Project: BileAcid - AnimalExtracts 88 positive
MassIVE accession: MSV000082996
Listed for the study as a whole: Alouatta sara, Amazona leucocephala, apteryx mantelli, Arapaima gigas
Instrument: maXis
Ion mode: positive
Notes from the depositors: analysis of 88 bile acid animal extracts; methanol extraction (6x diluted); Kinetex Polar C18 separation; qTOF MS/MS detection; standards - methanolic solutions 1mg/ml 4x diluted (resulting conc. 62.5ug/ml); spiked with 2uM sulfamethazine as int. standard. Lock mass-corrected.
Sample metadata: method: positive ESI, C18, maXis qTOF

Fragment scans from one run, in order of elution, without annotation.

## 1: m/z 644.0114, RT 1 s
204.9669 | 3%
232.9308 | 3%
266.9255 | 3%
298.8690 | 4%
311.9444 | 3%
324.8610 | 3%
325.9738 | 3%
393.9632 | 4%
495.0195 | 4%
519.9976 | 3%
536.2176 | 4%
538.0199 | 3%
540.0087 | 4%
566.8236 | 3%
582.0156 | 5%
602.0215 | 68%
603.0107 | 4%
639.9897 | 5%
644.0124 | 100%

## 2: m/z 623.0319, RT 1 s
269.9379 | 4%
287.9482 | 4%
289.9436 | 7%
290.9281 | 4%
331.9538 | 11%
333.9490 | 4%
351.9588 | 7%
373.9638 | 4%
393.9707 | 18%
413.9763 | 12%
415.9736 | 11%
455.9875 | 19%
457.9839 | 6%
475.9948 | 20%
477.9898 | 35%
478.9867 | 4%
540.0066 | 91%
541.0098 | 11%
558.0161 | 31%
623.0318 | 100%

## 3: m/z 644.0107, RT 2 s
212.9221 | 3%
291.9477 | 4%
300.9886 | 3%
309.9447 | 4%
314.9514 | 3%
331.8928 | 4%
453.9986 | 5%
455.9866 | 6%
497.9851 | 3%
540.0059 | 8%
562.0174 | 4%
582.0162 | 9%
602.0237 | 37%
603.0194 | 4%
617.9695 | 4%
637.9801 | 5%
639.9655 | 3%
644.0096 | 100%

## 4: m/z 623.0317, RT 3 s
289.9435 | 6%
331.9532 | 9%
351.9605 | 8%
393.9700 | 20%
413.9766 | 14%
415.9713 | 14%
455.9869 | 18%
457.9822 | 5%
475.9940 | 18%
477.9892 | 36%
478.9889 | 4%
540.0060 | 93%
541.0067 | 10%
558.0165 | 32%
559.0206 | 4%
623.0311 | 100%

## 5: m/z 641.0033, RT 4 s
538.0105 | 6%
539.9933 | 5%
582.0169 | 11%
595.8213 | 4%
602.0196 | 100%
603.0198 | 15%
637.9800 | 5%
641.0102 | 7%

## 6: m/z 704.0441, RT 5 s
135.0095 | 3%
535.9478 | 3%
582.0298 | 6%
602.0369 | 27%
622.0196 | 5%
644.0112 | 100%
645.0226 | 13%
646.0129 | 3%
657.9772 | 4%
685.9749 | 9%

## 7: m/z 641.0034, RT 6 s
191.9559 | 4%
410.8701 | 5%
518.0018 | 8%
520.0229 | 5%
540.0104 | 9%
602.0240 | 100%
602.1524 | 5%
603.0260 | 23%
604.0248 | 11%
641.0063 | 7%

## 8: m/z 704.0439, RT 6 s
161.0499 | 4%
365.8478 | 3%
484.2445 | 4%
562.0170 | 6%
582.0230 | 5%
602.0205 | 38%
603.0142 | 4%
622.0186 | 5%
631.9643 | 3%
644.0095 | 100%
645.0118 | 18%
646.0211 | 4%
685.9697 | 4%

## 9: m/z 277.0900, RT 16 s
98.9747 | 5%
103.0372 | 6%
112.9987 | 10%
124.0338 | 6%
128.0610 | 6%
142.0863 | 6%
144.1043 | 6%
145.0770 | 7%
160.0347 | 8%
161.0657 | 7%
167.1225 | 5%
170.0587 | 6%
176.9836 | 8%
181.9682 | 7%
189.0348 | 8%
193.0997 | 7%
196.0991 | 8%
213.1187 | 7%
216.1216 | 15%
217.9917 | 6%
221.0127 | 15%
237.0338 | 6%
244.1145 | 11%
262.1275 | 8%
277.0903 | 100%

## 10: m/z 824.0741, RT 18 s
104.1076 | 4%
203.0540 | 82%
204.0545 | 11%
205.0776 | 5%
221.0595 | 4%
277.0923 | 9%
644.0108 | 100%
645.0272 | 12%
646.0043 | 4%

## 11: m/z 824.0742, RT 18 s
203.0516 | 100%
204.0556 | 11%
205.0692 | 7%
277.0824 | 6%
622.0276 | 8%
644.0112 | 94%
645.0154 | 17%
646.0258 | 3%

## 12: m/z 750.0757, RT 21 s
129.0528 | 100%
130.0555 | 10%
159.0296 | 7%
263.0385 | 4%
386.8559 | 5%
477.9915 | 7%
582.0234 | 5%
602.0232 | 9%
622.0273 | 27%
623.0676 | 5%
644.0128 | 12%
677.9941 | 14%
705.9740 | 17%
706.0211 | 6%
729.9376 | 6%

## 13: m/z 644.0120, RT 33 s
125.9922 | 5%
309.9493 | 4%
310.0107 | 4%
332.9307 | 3%
371.9736 | 5%
517.9990 | 6%
522.9916 | 4%
538.0114 | 5%
539.9941 | 4%
574.1074 | 3%
602.0166 | 35%
603.0244 | 7%
639.9379 | 4%
644.0069 | 100%

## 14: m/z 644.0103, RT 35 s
356.8991 | 4%
359.9162 | 4%
392.7059 | 4%
394.9612 | 4%
454.9991 | 4%
518.0177 | 6%
562.0076 | 4%
582.0154 | 8%
602.0217 | 43%
603.0320 | 6%
604.0139 | 4%
617.9930 | 4%
619.9584 | 5%
637.9763 | 4%
644.0100 | 100%

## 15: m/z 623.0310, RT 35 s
287.9493 | 4%
289.9440 | 5%
290.9263 | 4%
331.9542 | 10%
351.9618 | 8%
393.9710 | 19%
395.9639 | 4%
413.9776 | 14%
415.9737 | 12%
455.9891 | 19%
457.9845 | 6%
475.9949 | 19%
477.9908 | 36%
478.9896 | 5%
540.0071 | 95%
541.0101 | 12%
558.0178 | 32%
559.0214 | 4%
623.0331 | 100%

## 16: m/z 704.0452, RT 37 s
112.0756 | 8%
571.1251 | 4%
582.0223 | 5%
602.0158 | 39%
623.0350 | 6%
644.0151 | 100%
644.9988 | 9%
645.0333 | 8%
659.9879 | 4%
677.9929 | 5%

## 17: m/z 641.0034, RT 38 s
171.9507 | 7%
300.8727 | 7%
300.9796 | 8%
331.9542 | 10%
455.9781 | 8%
550.7168 | 7%
582.0159 | 17%
602.0260 | 100%
603.0358 | 26%
604.0355 | 11%
637.9743 | 10%

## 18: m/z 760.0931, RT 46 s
139.0446 | 4%
139.0735 | 13%
140.0674 | 10%
374.8050 | 4%
540.0055 | 7%
602.0151 | 14%
622.0271 | 9%
644.0140 | 100%
645.0136 | 8%
646.0174 | 5%
677.9611 | 21%
679.7479 | 5%
693.9463 | 5%
695.9702 | 8%
721.9495 | 14%
739.9409 | 6%

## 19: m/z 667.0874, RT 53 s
258.9639 | 3%
393.9621 | 4%
415.9803 | 6%
455.9827 | 3%
477.9978 | 4%
540.0072 | 12%
582.0142 | 4%
602.0229 | 7%
622.0261 | 100%
623.0317 | 15%

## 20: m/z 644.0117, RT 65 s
168.0084 | 5%
279.9799 | 4%
364.9749 | 4%
368.9770 | 3%
390.9132 | 5%
393.9683 | 5%
582.0146 | 7%
583.0285 | 4%
602.0261 | 35%
603.0443 | 3%
639.9566 | 6%
640.9951 | 4%
644.0095 | 100%

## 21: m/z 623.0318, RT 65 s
287.9486 | 4%
289.9446 | 6%
331.9543 | 10%
351.9599 | 7%
353.9568 | 4%
373.9653 | 4%
393.9699 | 18%
413.9761 | 12%
415.9717 | 11%
455.9878 | 16%
457.9832 | 6%
475.9934 | 19%
477.9892 | 35%
478.9890 | 4%
540.0057 | 90%
541.0074 | 11%
558.0164 | 29%
559.0173 | 4%
623.0311 | 100%

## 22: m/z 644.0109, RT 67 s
147.9516 | 4%
165.0040 | 5%
212.9124 | 4%
287.9601 | 4%
289.9542 | 3%
331.9545 | 4%
517.9968 | 3%
542.0001 | 7%
582.0182 | 7%
602.0284 | 38%
603.0063 | 3%
639.9930 | 4%
641.0364 | 4%
644.0151 | 100%

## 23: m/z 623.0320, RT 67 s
269.9362 | 4%
289.9423 | 6%
331.9529 | 9%
351.9591 | 8%
353.9556 | 4%
393.9704 | 19%
395.9664 | 4%
413.9767 | 13%
415.9727 | 12%
455.9877 | 18%
457.9839 | 5%
475.9938 | 20%
477.9892 | 35%
540.0060 | 92%
541.0087 | 11%
558.0168 | 29%
559.0184 | 4%
623.0312 | 100%

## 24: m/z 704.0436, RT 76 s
562.0346 | 4%
582.0208 | 6%
602.0215 | 35%
603.0245 | 4%
644.0121 | 100%
645.0151 | 18%

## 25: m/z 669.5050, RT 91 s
519.9966 | 5%
540.0073 | 5%
558.0343 | 3%
564.9369 | 4%
602.0352 | 11%
622.0302 | 100%
623.0294 | 17%
641.0102 | 4%
648.9894 | 5%
649.9976 | 3%

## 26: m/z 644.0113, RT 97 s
185.9619 | 5%
540.0020 | 5%
562.0201 | 5%
602.0195 | 38%
644.0084 | 100%

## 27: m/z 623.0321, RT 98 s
287.9470 | 4%
289.9421 | 6%
331.9544 | 9%
351.9587 | 8%
353.9547 | 5%
393.9699 | 18%
413.9763 | 12%
415.9729 | 12%
455.9868 | 16%
457.9821 | 7%
475.9926 | 20%
477.9886 | 34%
478.9874 | 4%
540.0055 | 97%
541.0078 | 11%
558.0165 | 30%
559.0200 | 4%
623.0314 | 100%

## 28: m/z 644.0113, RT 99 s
317.9278 | 6%
434.9893 | 4%
455.9956 | 5%
542.0049 | 6%
582.0300 | 8%
602.0235 | 43%
603.0327 | 6%
617.9838 | 7%
639.9689 | 7%
644.0114 | 100%

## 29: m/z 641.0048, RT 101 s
412.0755 | 9%
482.8670 | 9%
582.0236 | 23%
602.0225 | 100%
603.0192 | 29%
641.0042 | 11%

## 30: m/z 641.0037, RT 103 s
125.9878 | 11%
270.0468 | 14%
290.9135 | 11%
540.0178 | 13%
582.0370 | 10%
602.0209 | 100%
602.9644 | 11%
603.0370 | 35%
641.0047 | 21%
